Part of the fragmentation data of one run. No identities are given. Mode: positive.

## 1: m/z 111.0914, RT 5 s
Ion m/z;int
54.0324;16
56.0501;5
69.0550;6
70.0641;132
83.0563;45
95.0553;89
96.0666;96
111.0887;999

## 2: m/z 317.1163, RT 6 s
Ion m/z;int
59.0647;35
98.9761;46
154.9303;31
214.9577;37
256.9630;388
257.9661;31
275.9442;36
282.2486;32
300.2599;35
317.1166;999

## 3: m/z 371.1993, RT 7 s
Ion m/z;int
59.0620;888
88.1111;55
129.0545;198
147.0648;58
166.9541;82
259.1969;163
268.9859;172
353.3365;116
354.3719;172
371.2003;999

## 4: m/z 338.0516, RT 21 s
Ion m/z;int
71.0380;180
88.0632;171
177.0425;999
179.0397;949
196.0664;46
230.0457;72
232.0417;117
283.0508;64
285.0476;225
338.0533;84

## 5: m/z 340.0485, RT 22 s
Ion m/z;int
71.0370;83
88.0641;148
177.0432;345
179.0392;999
181.0373;322
232.0435;83
285.0423;82
287.0418;124
323.1019;164
340.0523;67

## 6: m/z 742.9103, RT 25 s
Ion m/z;int
218.9419;212
300.9470;478
316.9210;381
398.9246;171
464.9549;328
480.9288;451
562.9313;628
578.9069;379
644.9339;242
742.9134;999

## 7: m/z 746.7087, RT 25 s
Ion m/z;int
234.9156;463
292.8766;930
294.8746;999
300.9517;455
316.9193;685
468.7782;572
550.7853;852
566.7514;754
566.9224;474
648.7638;965

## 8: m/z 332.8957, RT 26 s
Ion m/z;int
136.9400;999
234.9178;812
332.8950;330

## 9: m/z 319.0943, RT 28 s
Ion m/z;int
94.9293;107
136.9401;616
138.9383;999
160.8995;52
176.8765;56
218.9437;271
220.9411;496
234.9162;60
236.9170;310
274.9140;172

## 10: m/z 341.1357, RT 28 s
Ion m/z;int
112.8978;11
136.9395;17
152.0616;13
160.9014;106
176.8750;235
243.0171;46
253.0917;25
259.1285;39
277.1859;19
341.1390;999

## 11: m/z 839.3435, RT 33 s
Ion m/z;int
425.1364;504
453.1670;999
839.3412;124

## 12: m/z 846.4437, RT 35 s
Ion m/z;int
119.0856;115
135.0803;39
281.1393;89
295.1185;26
397.2012;29
415.2122;999
432.2389;538
846.4460;230

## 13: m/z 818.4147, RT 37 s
Ion m/z;int
119.0851;84
135.0800;23
281.1392;56
387.1816;248
404.2073;171
415.2121;999
432.2382;597
818.4107;397

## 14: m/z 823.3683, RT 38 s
Ion m/z;int
409.1620;216
437.1937;999
453.1667;50
823.3683;370

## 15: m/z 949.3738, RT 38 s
Ion m/z;int
437.1904;29
453.1678;999
475.1478;35
535.1723;338
867.3710;67
889.3564;83
949.3719;425

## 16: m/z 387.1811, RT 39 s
Ion m/z;int
105.0702;749
119.0478;41
121.0640;151
133.0636;35
175.0147;309
231.0767;70
267.1211;57
275.0685;100
331.1308;999
369.1756;31

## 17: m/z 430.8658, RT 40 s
Ion m/z;int
119.0851;137
120.0896;47
133.0646;999
151.0755;60
279.1222;252
297.1339;781
395.2975;176
413.3024;93
414.2000;205
415.2092;198

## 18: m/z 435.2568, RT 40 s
Ion m/z;int
119.0852;227
120.0885;207
121.0922;62
135.0797;87
136.0831;79
137.0863;36
283.1450;41
284.1471;43
417.2159;41
418.2215;999

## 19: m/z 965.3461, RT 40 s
Ion m/z;int
453.1672;999
491.1285;49
551.1428;267
867.3723;116
905.3324;117
965.3472;324

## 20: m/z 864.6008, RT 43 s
Ion m/z;int
415.2143;481
416.2058;175
432.2320;283
433.2291;130
437.1969;154
449.2412;184
450.1709;146
451.1508;269
453.1685;999
864.6111;669

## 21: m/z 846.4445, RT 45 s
Ion m/z;int
119.0854;99
135.0801;30
281.1384;77
397.1996;22
415.2117;999
432.2387;400
846.4453;186

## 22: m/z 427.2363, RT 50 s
Ion m/z;int
59.0621;193
262.9838;8
344.9845;12
391.3225;14
392.2917;6
409.3088;6
409.3385;8
410.3233;27
427.2347;999

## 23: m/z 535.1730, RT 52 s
Ion m/z;int
437.1918;108
453.1693;999
475.1506;185
535.1710;300

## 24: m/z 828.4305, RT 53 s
Ion m/z;int
119.0862;126
263.1281;132
281.1387;32
397.2036;871
414.2292;999
415.2123;428
432.2405;287
437.1937;65
438.1953;57
828.4338;512

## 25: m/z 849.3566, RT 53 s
Ion m/z;int
416.2133;31
417.2193;39
435.1596;999
437.1960;195
453.1684;218

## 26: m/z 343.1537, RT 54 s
Ion m/z;int
77.0388;21
105.0334;209
163.0749;999
301.1358;36
302.1460;159
343.1575;163

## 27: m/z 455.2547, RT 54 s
Ion m/z;int
59.0625;426
119.0867;23
438.2375;62
453.7273;32
455.2534;999

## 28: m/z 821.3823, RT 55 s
Ion m/z;int
407.1380;39
407.1824;713
423.1606;74
437.1949;999
453.1682;354
479.2432;58
543.1603;20
821.3879;532

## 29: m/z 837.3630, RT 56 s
Ion m/z;int
423.1587;527
437.2007;40
438.2006;23
439.1964;21
453.1689;999
495.2167;140
837.3732;330

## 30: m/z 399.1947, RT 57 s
Ion m/z;int
119.0847;198
227.0432;71
235.1459;67
256.9706;34
283.1101;45
287.0682;217
317.1159;233
338.9665;40
343.1330;920
399.1970;999

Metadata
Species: Homo sapiens
Study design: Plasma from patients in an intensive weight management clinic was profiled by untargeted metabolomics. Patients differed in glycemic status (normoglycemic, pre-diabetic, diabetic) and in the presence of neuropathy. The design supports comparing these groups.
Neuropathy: Neuropathy
Material: plasma
Clinical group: Pre-diabetic
Method: reversed-phase LC-MS QTOF positive mode
Project: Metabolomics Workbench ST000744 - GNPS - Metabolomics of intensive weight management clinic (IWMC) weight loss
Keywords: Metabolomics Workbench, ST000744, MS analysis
